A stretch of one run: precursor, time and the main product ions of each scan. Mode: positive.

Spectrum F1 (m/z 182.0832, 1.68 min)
89.036:10 91.052:71 95.045:45 103.050:24 107.044:55 118.059:10 119.047:100 123.040:24 136.073:21 137.090:9

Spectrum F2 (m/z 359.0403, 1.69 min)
116.076:26 116.941:27 132.059:30 141.121:27 315.025:29 322.838:33 327.238:25 339.043:34 355.721:27 359.041:100

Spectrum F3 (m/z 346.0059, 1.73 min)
97.068:34 99.088:21 101.956:16 111.087:62 112.099:34 118.957:15 244.011:14 302.012:100 303.031:27 346.004:17

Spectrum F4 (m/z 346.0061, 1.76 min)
97.073:24 99.088:24 111.089:21 112.099:100 134.958:14 258.030:13 274.993:15 302.027:66 303.029:24 346.007:29

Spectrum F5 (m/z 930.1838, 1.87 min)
95.113:36 293.098:68 294.100:44 295.097:36 303.023:23 315.075:100 494.989:23 639.105:23 640.119:39 683.064:25

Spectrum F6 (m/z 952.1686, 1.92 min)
315.085:100 316.078:23 331.047:14 332.077:12 428.962:9 660.100:21 661.081:48 662.100:22 674.867:10 781.133:13

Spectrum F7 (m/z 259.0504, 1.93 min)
59.897:6 97.998:6 98.970:12 99.089:2 107.046:9 125.002:24 126.009:100 134.035:3 141.001:10 144.018:15

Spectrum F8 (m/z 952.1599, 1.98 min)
293.091:18 315.078:100 316.084:40 369.001:22 651.119:23 660.058:15 661.076:34 662.097:31 857.244:20 868.848:13

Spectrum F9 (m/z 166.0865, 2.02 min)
91.056:7 93.051:4 102.040:4 103.050:68 104.055:13 107.049:4 119.058:4 120.078:100 121.086:9 122.083:4

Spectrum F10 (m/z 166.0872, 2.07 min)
91.045:9 102.048:8 103.051:99 104.058:10 107.055:2 117.050:4 118.061:6 120.077:100 121.081:28 131.044:2

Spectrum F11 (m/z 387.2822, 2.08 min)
95.082:39 97.056:65 99.070:35 105.068:100 109.051:31 123.075:41 271.208:66 315.285:36 323.023:40 353.272:43

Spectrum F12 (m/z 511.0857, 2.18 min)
103.045:28 112.126:14 120.080:13 260.035:11 294.188:11 302.029:35 303.021:15 315.060:12 346.004:100 346.133:13

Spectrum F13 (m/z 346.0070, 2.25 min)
97.069:25 99.086:32 111.090:35 112.098:100 113.959:15 115.976:24 258.030:41 300.025:23 302.024:67 346.011:29

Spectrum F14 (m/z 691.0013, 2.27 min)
112.099:11 132.075:12 287.991:12 303.032:17 344.032:16 593.883:12 603.014:47 645.022:30 647.021:100 648.020:32

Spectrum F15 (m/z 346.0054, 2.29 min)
97.071:19 98.075:5 99.093:13 111.090:16 112.097:51 116.983:6 145.987:9 258.033:14 302.022:100 303.022:22

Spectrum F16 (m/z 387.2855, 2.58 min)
94.069:24 97.060:100 109.074:44 111.078:24 112.128:26 130.077:24 271.214:20 272.199:19 347.011:26 352.829:31

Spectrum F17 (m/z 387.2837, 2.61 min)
97.063:23 105.067:16 107.080:11 109.062:66 271.205:14 294.011:16 303.019:12 311.038:9 346.013:14 387.283:100

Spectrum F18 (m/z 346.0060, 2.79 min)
95.075:5 97.071:30 99.088:5 111.102:11 112.099:54 116.944:6 145.987:9 258.026:27 302.017:100 303.027:26

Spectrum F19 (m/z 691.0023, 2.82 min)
157.100:24 302.012:22 327.091:21 347.016:55 561.206:20 573.012:19 603.027:48 645.004:21 647.027:100 691.000:35

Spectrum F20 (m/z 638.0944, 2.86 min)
114.050:6 116.069:2 132.064:12 133.060:2 136.064:2 160.052:7 293.099:100 294.100:13 295.110:3 347.013:4

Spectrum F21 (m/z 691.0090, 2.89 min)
113.105:38 141.103:18 303.030:21 346.010:26 548.943:16 585.012:23 603.038:43 604.047:34 647.034:100 648.015:48

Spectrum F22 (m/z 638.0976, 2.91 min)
100.088:1 114.049:3 132.065:13 160.053:3 293.100:100 294.104:15 347.014:6 348.024:2 351.118:1 551.897:2

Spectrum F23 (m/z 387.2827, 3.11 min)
97.065:57 103.052:63 107.084:52 109.079:76 121.090:60 271.200:100 280.013:55 299.284:39 302.024:43 331.044:40

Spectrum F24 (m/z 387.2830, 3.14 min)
91.042:84 97.060:61 98.060:61 109.087:100 110.065:60 289.022:63 303.014:47 324.998:70 333.949:74 334.999:84

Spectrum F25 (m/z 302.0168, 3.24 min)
65.950:21 98.992:26 102.086:100 103.091:31

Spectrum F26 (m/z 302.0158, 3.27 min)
102.039:77 102.093:50 185.830:100

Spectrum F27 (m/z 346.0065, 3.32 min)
97.071:10 99.087:9 111.088:17 112.096:41 113.105:6 113.956:7 115.980:9 258.027:13 302.016:100 303.019:12

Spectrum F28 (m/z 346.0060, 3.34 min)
95.057:15 97.071:10 101.951:7 111.090:21 112.100:56 258.037:10 263.029:6 300.021:9 302.022:100 303.023:12

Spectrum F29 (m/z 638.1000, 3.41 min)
113.137:3 132.063:17 160.064:5 292.900:3 293.099:100 293.256:3 294.094:13 346.021:4 347.020:6 348.016:4

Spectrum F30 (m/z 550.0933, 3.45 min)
102.957:19 111.083:20 132.059:14 146.056:18 147.058:15 148.993:16 188.075:29 302.034:22 346.003:100 452.988:14

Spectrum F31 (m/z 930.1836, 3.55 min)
293.094:100 294.099:55 349.004:64 638.135:30 638.279:21 640.093:58 641.093:18 703.969:36 719.038:30 916.078:21

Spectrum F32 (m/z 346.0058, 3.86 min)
97.072:59 99.089:14 111.102:12 112.102:57 113.097:13 116.989:16 129.989:11 302.019:100 303.022:14 346.011:42

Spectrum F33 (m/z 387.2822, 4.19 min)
95.036:19 97.058:100 109.059:27 133.104:45 173.041:39 271.214:93 289.205:59 300.019:24 302.011:29 356.014:22

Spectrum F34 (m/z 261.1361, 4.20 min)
91.048:45 114.035:41 130.045:100 136.087:35

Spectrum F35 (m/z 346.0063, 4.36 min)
97.070:17 99.087:11 112.099:38 113.105:14 116.945:6 131.000:8 168.028:7 258.031:9 302.018:100 303.022:20

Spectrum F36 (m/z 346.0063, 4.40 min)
97.071:37 99.086:39 111.099:21 112.094:54 116.986:30 258.034:52 300.018:21 302.023:100 303.019:45 346.004:56

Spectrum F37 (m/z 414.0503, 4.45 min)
99.043:47 112.020:60 114.083:33 125.010:100 126.001:56 140.997:35 282.917:37 285.007:99 307.833:34 324.061:51

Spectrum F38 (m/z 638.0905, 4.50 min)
115.056:4 132.066:22 133.074:7 160.065:12 293.099:100 294.103:21 295.103:4 347.011:17 356.943:4 448.545:4

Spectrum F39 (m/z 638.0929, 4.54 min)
102.058:4 114.057:4 132.067:5 160.061:5 293.098:100 294.102:15 315.083:4 347.018:10 348.004:4 349.003:5

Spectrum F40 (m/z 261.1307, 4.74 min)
120.037:100 130.049:94 132.099:93 249.308:37

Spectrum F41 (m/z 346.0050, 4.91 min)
97.074:40 99.086:11 111.105:13 112.099:98 114.955:7 115.976:8 161.999:8 258.026:18 302.020:100 303.021:40

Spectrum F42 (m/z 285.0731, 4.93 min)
91.039:39 103.040:100 104.043:60 107.082:12 118.056:37 154.039:50 179.032:41 194.092:47 249.104:31

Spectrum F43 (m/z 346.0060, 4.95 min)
97.073:8 100.966:7 101.962:7 112.097:50 113.107:9 116.992:10 258.030:14 302.020:100 303.014:14 304.021:8

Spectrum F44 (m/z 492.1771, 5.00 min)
115.055:23 143.050:14 165.080:11 288.141:15 293.218:10 299.138:31 316.153:68 317.158:18 437.292:12 492.182:100

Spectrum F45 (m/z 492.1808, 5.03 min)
137.052:13 144.047:15 299.127:30 300.150:13 316.152:100 317.158:21 324.120:14 396.942:16 443.127:16 492.182:81

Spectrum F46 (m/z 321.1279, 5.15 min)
114.026:1 120.027:1 125.012:1 261.130:2 262.118:1 297.355:2 304.260:1 318.915:2 319.135:100

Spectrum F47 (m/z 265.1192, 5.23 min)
91.049:100 92.049:12 101.066:19 102.049:7 110.078:7 128.062:7 129.062:14 130.048:92 131.056:12 136.084:8

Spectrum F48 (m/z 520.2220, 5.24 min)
151.074:7 313.146:8 327.207:26 328.193:18 344.180:49 345.190:9 368.132:72 369.138:14 518.186:9 520.223:100

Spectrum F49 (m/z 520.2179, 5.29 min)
289.090:2 313.133:6 327.203:10 329.226:2 342.188:2 344.182:29 345.195:6 368.125:11 369.149:3 520.215:100

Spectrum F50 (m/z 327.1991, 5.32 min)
89.055:14 90.056:7 103.034:20 133.084:72 177.128:9 283.170:32 288.079:6 310.092:5 311.125:6 327.204:100

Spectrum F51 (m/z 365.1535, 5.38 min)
99.088:1 112.095:2 302.019:3 303.024:1 305.155:1 345.999:1 347.007:1 363.161:27 365.158:100

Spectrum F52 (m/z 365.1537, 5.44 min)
110.063:1 112.099:3 302.028:3 303.006:1 305.159:3 312.047:1 346.021:1 362.960:1 363.163:45 365.158:100

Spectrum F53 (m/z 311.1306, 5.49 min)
45.714:5 103.036:100 103.274:8 104.228:5 104.560:3 105.708:5 119.069:14 120.080:14

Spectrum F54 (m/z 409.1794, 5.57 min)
407.187:16 409.182:100

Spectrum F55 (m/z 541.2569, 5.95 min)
481.262:1 539.103:1 539.265:18 541.261:100

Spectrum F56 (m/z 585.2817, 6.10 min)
129.094:1 277.158:1 293.103:4 339.933:1 525.277:3 526.368:1 583.288:24 585.288:100

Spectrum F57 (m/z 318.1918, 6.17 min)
89.054:22 90.052:12 102.062:11 103.043:11 131.066:11 133.086:100 134.087:14 225.078:10 307.121:16 316.081:10

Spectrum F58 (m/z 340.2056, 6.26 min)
89.053:9 100.104:9 102.067:14 103.036:20 115.095:20 133.084:100 267.187:14 276.054:17 283.180:26 303.051:19

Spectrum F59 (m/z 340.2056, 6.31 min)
102.021:16 103.039:40 106.060:29 114.045:15 118.060:36 133.086:100 274.083:16 292.159:17 303.043:29 337.171:15

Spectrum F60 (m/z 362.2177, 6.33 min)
102.059:12 103.070:15 107.045:20 131.068:15 133.084:62 283.178:16 302.016:100 344.074:15 346.015:34 360.198:20

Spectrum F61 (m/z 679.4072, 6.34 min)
103.039:89 133.086:30 309.189:23 323.171:19 397.237:22 617.362:19 635.391:26 663.346:70 664.337:23 679.407:100

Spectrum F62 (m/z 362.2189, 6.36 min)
95.053:32 103.037:70 112.096:47 133.089:100 258.015:39 283.167:56 302.022:83 315.047:37 346.007:65 347.011:56

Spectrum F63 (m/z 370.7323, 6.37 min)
89.052:15 103.036:100 117.089:7 131.067:9 133.083:99 134.099:6 279.143:55 309.159:67 327.195:20 355.165:21

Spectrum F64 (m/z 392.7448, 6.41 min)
89.054:30 94.062:13 103.039:29 133.084:100 177.106:14 290.274:11 299.159:15 348.905:12 351.120:13 353.208:16

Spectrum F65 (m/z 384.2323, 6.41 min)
89.049:30 103.039:22 109.087:18 131.067:14 133.082:100 252.108:14 283.185:32 295.987:14 302.035:14 346.037:14

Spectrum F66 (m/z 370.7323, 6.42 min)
103.036:100 104.040:16 117.084:9 133.083:73 279.148:29 281.178:7 283.168:17 297.160:9 309.157:44 334.196:7

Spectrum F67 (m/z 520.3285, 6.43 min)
296.051:6 297.057:12 324.068:67 325.073:18 326.066:27 342.080:27 343.084:7 344.077:11 503.305:9 518.112:100

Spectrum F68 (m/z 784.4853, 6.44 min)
133.087:5 283.169:4 346.129:4 397.237:4 441.268:3 485.294:3 767.470:34 768.467:27 769.461:4 784.490:100

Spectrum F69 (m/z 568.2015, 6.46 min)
99.088:34 100.074:21 106.063:100 115.083:15 276.135:25 333.094:30 365.118:16 382.143:58 408.122:12 496.209:15

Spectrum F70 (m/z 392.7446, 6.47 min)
89.051:15 103.041:37 121.044:16 133.085:100 135.097:14 265.164:25 304.110:33 343.285:15 350.113:35 376.100:14

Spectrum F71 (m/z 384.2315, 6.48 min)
89.051:37 103.040:56 105.069:34 131.072:25 133.078:100 134.080:31 197.131:23 267.937:27 283.171:79 300.088:25

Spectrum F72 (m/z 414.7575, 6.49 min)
103.036:100 131.072:10 133.090:12 134.089:6 279.134:9 311.204:6 323.171:11 341.173:6 353.172:33 399.184:30

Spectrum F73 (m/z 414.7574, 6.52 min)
103.037:100 126.000:12 133.081:24 177.110:11 295.183:11 323.175:18 324.178:9 341.176:9 353.182:32 399.191:22

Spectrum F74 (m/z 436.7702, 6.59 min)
113.992:59 119.032:84 133.081:100 155.101:73 179.111:60 280.099:67 330.178:90 350.155:57 358.153:56 360.156:59

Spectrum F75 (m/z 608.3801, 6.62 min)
309.188:9 315.075:6 353.213:9 371.218:5 485.292:7 547.332:6 591.355:100 592.367:16 593.370:11 608.384:45

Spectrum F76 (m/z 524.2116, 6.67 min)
295.211:33 313.235:44 326.078:48 327.069:80 328.066:35 331.235:56 344.079:30 345.076:61 521.112:77 522.113:100

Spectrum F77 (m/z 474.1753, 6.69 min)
99.090:13 114.087:11 133.085:31 284.132:11 304.187:11 371.220:11 415.259:29 432.357:10 459.278:100 460.287:16

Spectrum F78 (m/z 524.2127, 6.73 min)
119.080:40 295.201:63 301.213:38 313.214:63 326.062:50 327.082:69 331.224:100 346.193:59 459.224:83 522.127:81

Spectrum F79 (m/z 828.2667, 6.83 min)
106.070:7 132.052:6 160.066:14 293.097:100 294.098:18 350.105:5 536.170:16 537.186:11 538.195:12 789.446:6

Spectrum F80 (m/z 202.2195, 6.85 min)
70.920:4 90.088:9 100.109:88 101.096:4 128.145:9 132.956:4 142.158:100 143.168:21 146.150:6 166.129:5

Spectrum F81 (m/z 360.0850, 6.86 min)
109.043:3 123.024:3 259.043:3 273.060:30 274.058:3 275.054:4 299.075:4 331.059:3 345.991:3 360.089:100

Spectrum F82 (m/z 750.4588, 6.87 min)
144.100:45 339.221:15 413.250:33 414.256:15 449.276:17 560.340:11 561.343:12 592.363:100 593.373:43 750.464:85

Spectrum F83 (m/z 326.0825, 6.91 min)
102.046:1 129.056:1 249.075:2 285.062:3 289.060:2 290.106:3 291.112:11 292.117:2 309.061:1 326.085:100

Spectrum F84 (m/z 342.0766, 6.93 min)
262.091:10 283.044:9 288.093:10 289.087:10 297.060:28 299.043:9 307.046:10 324.067:100 325.061:24 326.067:58

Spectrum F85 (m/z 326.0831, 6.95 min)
102.044:2 129.055:2 249.081:1 284.047:1 285.055:2 289.050:3 290.110:4 291.115:12 292.120:2 326.085:100

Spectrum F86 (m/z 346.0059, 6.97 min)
99.088:22 111.089:19 112.098:80 127.972:11 145.987:12 258.026:36 302.023:100 303.022:22 327.203:22 344.080:21

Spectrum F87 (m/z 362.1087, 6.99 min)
120.076:16 136.075:6 258.022:7 275.058:7 298.148:24 299.152:7 302.016:28 346.005:15 360.095:19 362.112:100

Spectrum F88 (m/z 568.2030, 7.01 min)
99.089:31 106.064:100 115.084:17 276.134:22 333.089:33 365.119:19 382.143:67 383.153:15 408.123:16 474.178:14

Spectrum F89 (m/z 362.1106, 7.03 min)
120.083:25 149.065:9 268.093:10 274.070:11 298.152:20 300.018:9 302.020:48 346.025:17 360.093:9 362.113:100

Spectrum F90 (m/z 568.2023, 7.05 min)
99.086:51 100.073:32 106.063:100 115.084:27 276.135:22 333.087:47 365.118:22 382.144:64 408.122:22 496.226:12

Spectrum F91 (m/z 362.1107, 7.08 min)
112.107:7 120.078:11 150.089:9 162.992:7 193.892:7 298.162:16 302.021:57 346.010:42 360.093:16 362.112:100

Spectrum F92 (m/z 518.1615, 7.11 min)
114.035:17 115.048:51 132.041:6 143.081:100 144.087:5 274.116:5 324.071:10 325.064:5 342.082:4 503.309:4

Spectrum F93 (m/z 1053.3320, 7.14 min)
99.086:13 143.081:18 350.115:38 398.073:14 518.169:40 519.167:19 536.178:100 537.181:33 538.176:14 540.149:23

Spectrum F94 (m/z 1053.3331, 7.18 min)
106.066:20 143.079:19 350.119:36 398.077:18 492.190:17 518.170:58 519.174:16 536.182:100 537.186:32 540.152:22

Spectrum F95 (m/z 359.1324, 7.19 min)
106.078:100 107.069:75 115.044:96 143.083:95 254.102:60 258.057:56 273.056:58 300.133:87 343.199:58 357.327:87

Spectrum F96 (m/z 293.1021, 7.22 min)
99.075:15 102.057:53 103.041:23 114.056:50 117.955:18 121.098:16 132.065:100 133.068:39 160.056:72 293.098:62

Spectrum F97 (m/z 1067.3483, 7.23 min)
143.079:11 333.089:19 376.093:7 408.122:25 409.128:4 536.181:3 550.196:100 551.197:31 552.196:10 555.047:10

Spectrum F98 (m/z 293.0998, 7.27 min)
97.093:24 102.051:41 104.067:16 107.041:15 114.052:100 115.958:19 126.974:18 132.064:75 160.052:36 293.099:71

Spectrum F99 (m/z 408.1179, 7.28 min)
111.021:47 114.033:100 292.080:41 298.036:67 332.087:44 353.246:64 364.264:45 371.971:39 376.084:61 378.080:52

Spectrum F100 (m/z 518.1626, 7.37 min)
114.029:24 115.050:46 132.049:19 143.079:100 297.055:10 324.068:51 325.089:11 326.057:26 342.072:14 503.305:22

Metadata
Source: Homo sapiens
Mass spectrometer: micrOTOF-Q II
Study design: Metabolomics and lipidomics of cells infected with SARS-CoV-2 to find biomarkers of the inflammatory condition.
Method: HPLC-MS, micrOTOF-Q II
Title: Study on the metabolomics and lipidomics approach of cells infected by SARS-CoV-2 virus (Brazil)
